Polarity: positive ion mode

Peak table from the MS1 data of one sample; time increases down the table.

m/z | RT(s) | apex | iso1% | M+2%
581.289 | 675 | 3.7e1 | - | -
560.383 | 676 | 6.6e1 | - | -
469.130 | 676 | 1.7e1 | - | -
307.188 | 676 | 1.5e1 | - | -
335.260 | 676 | 6.0e1 | - | -
1009.533 | 676 | 5.1e1 | 56 | -
559.181 | 676 | 4.7e1 | - | -
261.224 | 676 | 3.3e1 | - | -
259.212 | 676 | 2.2e1 | - | -
547.373 | 676 | 1.9e1 | - | -
527.246 | 677 | 6.9e1 | - | -
558.178 | 677 | 5.5e1 | - | -
1009.507 | 677 | 5.4e1 | 45 | 21
561.169 | 677 | 4.4e1 | 39 | 37
469.138 | 677 | 2.4e1 | - | -
128.952 | 677 | 2.3e1 | - | -
467.139 | 677 | 1.8e1 | - | -
600.199 | 677 | 1.5e1 | - | -
1026.550 | 677 | 2.2e1 | - | -
542.326 | 678 | 2.0e1 | - | -
110.022 | 678 | 2.9e1 | - | -
113.017 | 679 | 1.6e1 | - | -
113.969 | 680 | 4.4e1 | - | -
143.962 | 680 | 2.5e1 | - | -
141.963 | 680 | 6.8e1 | - | -
982.550 | 681 | 4.3e1 | - | -
293.220 | 681 | 1.9e1 | - | -
469.127 | 681 | 1.4e1 | - | -
481.321 | 682 | 2.2e1 | - | -
983.542 | 682 | 2.8e1 | - | -
460.284 | 682 | 2.5e1 | - | -
470.248 | 683 | 4.3e1 | - | -
497.321 | 683 | 3.9e1 | - | -
229.052 | 683 | 2.2e1 | - | -
619.272 | 683 | 3.9e1 | - | -
532.364 | 683 | 2.5e1 | - | -
528.260 | 683 | 2.1e1 | - | -
502.321 | 683 | 1.6e1 | - | -
241.891 | 683 | 1.6e1 | - | -
523.723 | 683 | 1.6e1 | - | -
547.797 | 683 | 1.4e1 | - | -
542.323 | 684 | 4.2e1 | - | -
413.212 | 684 | 2.6e1 | - | -
337.172 | 684 | 1.6e1 | - | -
412.215 | 684 | 4.6e1 | - | -
288.639 | 684 | 2.9e1 | - | -
1026.589 | 684 | 2.4e1 | - | -
184.989 | 684 | 2.4e1 | - | -
355.284 | 684 | 1.4e1 | - | -
100.014 | 685 | 1.4e1 | - | -
288.133 | 685 | 1.2e1 | - | -
201.010 | 685 | 1.6e1 | - | -
515.318 | 686 | 1.4e1 | - | -
471.260 | 686 | 2.5e1 | - | -
634.211 | 686 | 2.3e1 | - | -
184.985 | 686 | 2.0e1 | - | -
507.281 | 688 | 6.5e1 | - | -
601.259 | 688 | 2.6e1 | - | -
597.308 | 688 | 1.8e1 | - | -
581.294 | 689 | 4.7e1 | - | -
1051.611 | 689 | 2.9e1 | - | -
535.222 | 689 | 1.8e1 | - | -
112.518 | 689 | 1.7e1 | - | -
561.402 | 689 | 3.3e1 | - | -
243.220 | 689 | 1.4e1 | - | -
538.305 | 690 | 5.7e1 | - | -
527.245 | 690 | 4.3e1 | - | -
561.188 | 690 | 3.8e1 | - | -
568.236 | 690 | 3.7e1 | - | -
515.327 | 690 | 2.5e1 | - | -
184.990 | 690 | 2.0e1 | - | -
993.622 | 691 | 1.4e1 | - | -
482.336 | 691 | 3.2e1 | - | -
259.216 | 691 | 2.8e1 | - | -
139.994 | 692 | 3.1e1 | - | -
563.204 | 692 | 2.4e1 | - | -
130.969 | 692 | 1.5e1 | - | -
983.545 | 693 | 1.3e1 | - | -
300.979 | 693 | 1.2e1 | - | -
452.252 | 694 | 3.0e1 | - | -
186.965 | 694 | 2.4e1 | - | -
113.019 | 694 | 1.4e1 | - | -
140.991 | 695 | 1.2e1 | - | -
480.305 | 695 | 5.5e1 | - | -
508.273 | 695 | 2.5e1 | - | -
1051.623 | 695 | 1.5e1 | - | -
505.265 | 696 | 6.9e1 | - | -
597.305 | 696 | 6.0e1 | 60 | -
527.243 | 696 | 3.8e1 | - | -
982.558 | 696 | 2.9e1 | 78 | -
460.295 | 696 | 2.8e1 | - | -
229.051 | 696 | 2.7e1 | - | -
240.109 | 696 | 1.3e1 | - | -
547.367 | 697 | 3.6e1 | - | -
338.279 | 697 | 3.1e1 | - | -
561.390 | 697 | 3.1e1 | - | -
1011.518 | 697 | 2.5e1 | - | -
111.524 | 697 | 2.0e1 | - | -
489.266 | 697 | 6.3e1 | - | -
139.990 | 697 | 2.7e1 | - | -
